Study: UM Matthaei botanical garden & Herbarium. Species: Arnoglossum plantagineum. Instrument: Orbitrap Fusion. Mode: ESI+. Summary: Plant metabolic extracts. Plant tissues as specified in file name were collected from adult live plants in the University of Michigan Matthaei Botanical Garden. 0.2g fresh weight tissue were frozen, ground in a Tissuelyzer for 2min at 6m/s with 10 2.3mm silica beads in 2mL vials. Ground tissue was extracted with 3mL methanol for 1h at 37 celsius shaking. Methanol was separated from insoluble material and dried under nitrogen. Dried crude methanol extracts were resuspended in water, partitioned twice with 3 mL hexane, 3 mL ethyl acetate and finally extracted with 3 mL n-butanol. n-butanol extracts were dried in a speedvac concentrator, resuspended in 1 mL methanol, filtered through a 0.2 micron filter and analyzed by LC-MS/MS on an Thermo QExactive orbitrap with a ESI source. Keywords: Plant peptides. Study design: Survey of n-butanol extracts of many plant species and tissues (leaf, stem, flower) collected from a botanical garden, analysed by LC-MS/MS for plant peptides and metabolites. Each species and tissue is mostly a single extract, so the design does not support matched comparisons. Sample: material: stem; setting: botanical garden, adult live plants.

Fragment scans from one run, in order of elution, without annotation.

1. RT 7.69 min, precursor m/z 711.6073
>50%: [69.045; 711.607]
10-50%: [173.010; 459.324; 633.528]
<10%: [157.015; 341.305; 342.308; 409.298; 693.585]

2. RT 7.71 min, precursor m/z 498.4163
>50%: [171.014]
10-50%: [153.004; 155.019; 223.118; 239.113; 391.306; 475.400]
<10%: [137.009; 194.030; 221.102]

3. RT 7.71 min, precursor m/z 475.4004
>50%: [171.014; 475.404]
10-50%: [135.081; 153.003; 155.019; 191.106; 223.117; 239.113; 391.306; 434.299]

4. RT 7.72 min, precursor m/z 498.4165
>50%: [171.014]
10-50%: [153.004; 155.019; 223.118; 239.113; 391.306; 475.400]
<10%: [194.030; 221.102; 407.301]

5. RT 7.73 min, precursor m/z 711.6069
>50%: [69.045; 711.607]
10-50%: [173.010; 459.324; 633.528]
<10%: [157.015; 341.307; 342.309; 379.314; 693.590]

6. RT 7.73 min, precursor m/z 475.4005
>50%: [165.089; 171.014; 195.099]
10-50%: [135.081; 191.106; 211.130; 239.113; 241.141; 391.306; 475.406]

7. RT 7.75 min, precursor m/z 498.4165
>50%: [171.014]
10-50%: [153.003; 155.019; 223.118; 239.113; 391.306; 475.400]
<10%: [194.030; 221.102; 407.301]

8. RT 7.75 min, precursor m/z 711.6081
>50%: [69.045; 711.607]
10-50%: [173.010; 459.324]
<10%: [157.015; 341.307; 379.314; 409.296; 633.526; 693.595]

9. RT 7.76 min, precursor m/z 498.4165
>50%: [171.014]
10-50%: [153.003; 155.019; 223.118; 239.113; 391.306; 475.400]
<10%: [194.030; 221.103; 407.301]

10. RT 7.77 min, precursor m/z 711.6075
>50%: [69.045; 711.607]
10-50%: [173.010; 459.323]
<10%: [70.049; 157.015; 342.309; 409.297; 633.530; 693.604]

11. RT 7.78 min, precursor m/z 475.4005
>50%: [171.014]
10-50%: [153.004; 155.019; 223.118; 239.113; 391.305; 434.301; 475.404]
<10%: [173.010; 175.006]

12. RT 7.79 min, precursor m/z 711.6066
>50%: [69.045; 711.607]
10-50%: [173.010; 459.324]
<10%: [155.000; 157.015; 196.026; 379.315; 409.297; 693.601]

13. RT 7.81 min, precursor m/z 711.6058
>50%: [69.045; 711.607]
10-50%: [173.010; 459.324]
<10%: [157.015; 379.315; 381.314; 409.298; 633.535; 693.596]

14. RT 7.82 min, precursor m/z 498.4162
>50%: [171.014]
10-50%: [153.003; 155.019; 223.118; 239.113; 391.306; 475.400]
<10%: [137.008; 194.030; 221.102]

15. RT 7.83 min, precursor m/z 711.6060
>50%: [69.045; 711.607]
10-50%: [173.010; 459.324]
<10%: [155.000; 157.015; 196.026; 379.315; 409.298; 693.600]

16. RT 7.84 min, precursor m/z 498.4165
>50%: [171.014]
10-50%: [153.004; 155.019; 223.118; 239.113; 391.306; 475.400]
<10%: [194.030; 221.102; 407.301]

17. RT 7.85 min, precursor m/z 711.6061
>50%: [69.045; 711.607]
10-50%: [173.010; 459.324]
<10%: [157.015; 171.015; 196.026; 379.314; 409.297; 693.595]

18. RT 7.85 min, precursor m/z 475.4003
>50%: [171.014]
10-50%: [153.003; 155.020; 175.006; 223.119; 239.113; 391.306; 434.301; 475.407]
<10%: [173.010]

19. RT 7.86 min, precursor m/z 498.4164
>50%: [171.014]
10-50%: [153.003; 155.019; 223.118; 239.113; 391.306; 475.400]
<10%: [194.030; 221.102; 407.300]

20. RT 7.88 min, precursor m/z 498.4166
>50%: [171.014]
10-50%: [153.003; 155.019; 223.118; 239.113; 391.306; 475.400]
<10%: [194.030; 221.102; 407.301]

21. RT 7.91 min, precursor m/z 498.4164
>50%: [171.014]
10-50%: [153.004; 155.019; 223.118; 239.113; 391.306; 475.400]
<10%: [137.008; 194.030; 221.103]

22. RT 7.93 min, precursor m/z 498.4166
>50%: [171.014]
10-50%: [153.003; 155.019; 223.118; 239.113; 391.306; 475.400]
<10%: [194.030; 221.102; 407.301]

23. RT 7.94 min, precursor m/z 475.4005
>50%: [171.014]
10-50%: [153.003; 155.019; 173.010; 174.009; 175.006; 223.119; 239.113; 391.304; 434.300]

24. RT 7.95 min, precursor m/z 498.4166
>50%: [171.014]
10-50%: [153.004; 155.019; 223.118; 239.113; 391.306; 475.400]
<10%: [194.030; 221.102; 407.301]

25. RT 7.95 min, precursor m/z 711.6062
>50%: [69.045; 711.607]
10-50%: [173.010; 459.324]
<10%: [157.015; 196.026; 379.314; 381.314; 409.299; 693.595]

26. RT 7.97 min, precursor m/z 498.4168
>50%: [171.014]
10-50%: [153.003; 155.019; 223.118; 239.113; 391.306; 475.400]
<10%: [137.008; 194.030; 221.103]

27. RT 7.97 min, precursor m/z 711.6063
>50%: [69.045; 711.607]
10-50%: [173.010; 459.324]
<10%: [157.015; 196.026; 379.315; 409.298; 693.596]

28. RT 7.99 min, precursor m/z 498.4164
>50%: [171.014]
10-50%: [153.003; 155.019; 223.118; 239.113; 391.306; 475.400]
<10%: [194.030; 221.102; 407.301]

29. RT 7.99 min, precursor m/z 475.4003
>50%: [171.014]
10-50%: [153.003; 155.019; 173.010; 175.006; 223.119; 229.002; 239.113; 391.305; 434.302]

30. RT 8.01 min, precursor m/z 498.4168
>50%: [171.014]
10-50%: [153.003; 155.019; 223.118; 239.113; 391.306; 475.400]
<10%: [194.030; 221.102; 457.390]

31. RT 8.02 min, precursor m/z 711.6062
>50%: [69.046; 711.607]
10-50%: [173.010; 459.324]
<10%: [154.999; 157.015; 196.025; 379.314; 409.297; 693.597]

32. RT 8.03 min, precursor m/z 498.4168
>50%: [171.014]
10-50%: [153.004; 155.019; 223.118; 239.113; 391.306; 475.400]
<10%: [194.030; 221.102; 407.300]

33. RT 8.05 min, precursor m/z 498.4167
>50%: [171.014]
10-50%: [153.004; 155.019; 223.118; 239.113; 391.306; 475.400]
<10%: [137.008; 194.030; 221.102]

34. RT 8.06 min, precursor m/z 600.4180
>50%: [107.086; 119.086; 121.101; 133.101; 145.101; 157.101; 159.117; 171.117; 221.154; 255.174]

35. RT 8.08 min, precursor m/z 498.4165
>50%: [171.014]
10-50%: [153.003; 155.019; 223.118; 239.113; 391.306; 475.400]
<10%: [137.009; 194.030; 221.102]

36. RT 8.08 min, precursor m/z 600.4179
>50%: [107.086; 119.086; 121.101; 133.101; 145.101; 157.101; 159.117; 171.117; 221.154; 255.174]

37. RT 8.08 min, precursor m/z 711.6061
>50%: [69.045; 711.608]
10-50%: [173.010; 459.324]
<10%: [157.015; 196.025; 379.314; 381.311; 409.297; 693.599]

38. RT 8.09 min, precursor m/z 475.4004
>50%: [171.014; 239.113; 475.407]
10-50%: [153.003; 155.019; 173.009; 175.006; 223.118; 391.304; 434.301]

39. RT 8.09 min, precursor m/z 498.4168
>50%: [171.014]
10-50%: [153.003; 155.019; 223.118; 239.113; 391.306; 475.400]
<10%: [194.030; 221.102; 407.302]

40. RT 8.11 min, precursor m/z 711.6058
>50%: [69.045; 711.607]
10-50%: [173.010; 459.324]
<10%: [157.015; 173.096; 196.026; 379.312; 409.297; 693.597]

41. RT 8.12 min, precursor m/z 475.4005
>50%: [171.014; 475.406]
10-50%: [153.003; 155.019; 173.010; 175.006; 223.118; 239.113; 391.306; 434.301]

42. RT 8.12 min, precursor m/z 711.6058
>50%: [69.045; 711.607]
10-50%: [173.010; 459.324]
<10%: [157.015; 196.025; 361.236; 381.311; 409.297; 693.602]

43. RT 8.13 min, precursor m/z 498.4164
>50%: [171.014]
10-50%: [153.003; 155.019; 223.118; 239.113; 391.306; 475.400]
<10%: [194.030; 221.102; 407.301]

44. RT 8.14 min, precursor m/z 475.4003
>50%: [171.014]
10-50%: [153.004; 155.019; 173.010; 175.007; 223.118; 239.113; 391.306; 434.302]
<10%: [174.010]

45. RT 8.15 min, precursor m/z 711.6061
>50%: [69.045; 711.607]
10-50%: [173.010; 459.324]
<10%: [157.015; 171.014; 196.026; 379.316; 409.296; 693.594]

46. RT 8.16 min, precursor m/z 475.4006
>50%: [171.014]
10-50%: [153.004; 155.019; 175.006; 223.118; 239.113; 391.308; 434.302]
<10%: [173.010; 229.002]

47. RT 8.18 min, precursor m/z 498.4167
>50%: [171.014]
10-50%: [153.003; 155.019; 223.118; 239.113; 391.306; 475.400]
<10%: [194.030; 221.102; 407.301]

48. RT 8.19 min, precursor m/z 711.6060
>50%: [69.045; 711.607]
10-50%: [173.010; 459.323]
<10%: [70.049; 157.015; 196.026; 381.311; 409.298; 693.598]

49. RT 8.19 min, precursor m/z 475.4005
>50%: [171.014]
10-50%: [153.003; 155.019; 173.010; 175.007; 223.118; 239.113; 391.306; 434.301; 475.407]

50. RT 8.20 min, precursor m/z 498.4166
>50%: [171.014]
10-50%: [153.003; 155.019; 223.118; 239.113; 391.306; 475.400]
<10%: [194.030; 221.102; 407.301]

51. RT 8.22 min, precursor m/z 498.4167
>50%: [171.014]
10-50%: [153.003; 155.019; 223.118; 239.113; 391.306; 475.400]
<10%: [137.008; 194.030; 221.102]

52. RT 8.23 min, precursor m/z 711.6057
>50%: [69.045; 711.607]
10-50%: [173.010; 459.324]
<10%: [157.015; 196.026; 379.315; 389.231; 409.298; 693.596]

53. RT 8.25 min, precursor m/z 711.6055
>50%: [69.045; 711.607]
10-50%: [173.010; 459.324]
<10%: [155.000; 157.015; 196.026; 333.204; 409.297; 693.596]

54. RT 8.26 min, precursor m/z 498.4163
>50%: [171.014]
10-50%: [153.003; 155.019; 223.118; 239.113; 391.306; 475.400]
<10%: [194.030; 221.102; 407.300]

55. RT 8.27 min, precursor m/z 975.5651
>50%: [975.563]
10-50%: [681.347; 697.340]
<10%: [283.272; 347.096; 405.138; 519.293; 535.287; 697.219; 813.510]

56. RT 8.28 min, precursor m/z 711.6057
>50%: [69.045; 711.608]
10-50%: [173.010; 459.324]
<10%: [157.015; 196.026; 379.313; 381.309; 409.299; 693.596]

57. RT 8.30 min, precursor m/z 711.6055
>50%: [69.045; 711.607]
10-50%: [173.010; 459.323]
<10%: [157.015; 196.025; 379.314; 381.311; 409.297; 693.596]

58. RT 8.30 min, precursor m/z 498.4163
>50%: [171.014]
10-50%: [153.003; 155.019; 223.118; 239.113; 391.306; 475.400]
<10%: [194.030; 221.102; 407.301]

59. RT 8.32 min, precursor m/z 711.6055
>50%: [69.045; 711.607]
10-50%: [173.010; 459.324]
<10%: [157.015; 196.026; 379.314; 381.313; 409.298; 693.598]

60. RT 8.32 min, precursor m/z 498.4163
>50%: [171.014]
10-50%: [153.003; 155.019; 223.118; 239.113; 391.306; 475.400]
<10%: [194.030; 221.102; 407.301]

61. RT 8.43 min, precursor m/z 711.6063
>50%: [69.045; 711.606]
10-50%: [173.010; 459.324]
<10%: [157.015; 196.025; 379.315; 381.311; 409.292; 693.597]

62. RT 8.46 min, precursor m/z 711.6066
>50%: [69.045; 711.606]
10-50%: [173.010; 459.324]
<10%: [157.014; 196.026; 379.314; 409.296; 459.260; 693.597]

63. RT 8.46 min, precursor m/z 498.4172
>50%: [171.014]
10-50%: [153.003; 155.019; 223.119; 239.113; 391.306; 475.400]
<10%: [194.030; 221.103; 407.299]

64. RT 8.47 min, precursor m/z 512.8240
>50%: [217.957]
10-50%: [194.941; 212.951; 218.959; 235.967; 334.878; 448.149; 467.163]
<10%: [449.154; 471.163]

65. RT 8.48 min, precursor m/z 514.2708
>50%: [219.952]
10-50%: [196.936; 214.947; 237.963]
<10%: [260.979; 334.868; 334.912; 407.106; 450.148; 468.156]

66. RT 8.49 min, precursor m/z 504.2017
>50%: [417.139; 435.150; 440.155]
10-50%: [399.129; 422.145; 458.167]
<10%: [334.907; 381.118; 397.112; 463.171]

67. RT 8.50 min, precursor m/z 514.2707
>50%: [219.952]
10-50%: [196.936; 214.947; 237.963]
<10%: [260.980; 334.808; 334.842; 407.104; 450.147; 468.156]

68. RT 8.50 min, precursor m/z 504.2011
>50%: [417.139; 435.150]
10-50%: [399.129; 422.145; 440.155; 458.167]
<10%: [334.868; 381.117; 397.113; 463.170]

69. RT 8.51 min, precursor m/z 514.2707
>50%: [219.952]
10-50%: [196.937; 214.947; 237.963]
<10%: [218.959; 221.981; 260.979; 334.874; 407.103; 450.147]

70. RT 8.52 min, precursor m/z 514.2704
>50%: [219.952]
10-50%: [196.937; 214.947; 237.963]
<10%: [178.926; 235.998; 260.979; 334.894; 407.103; 450.147]
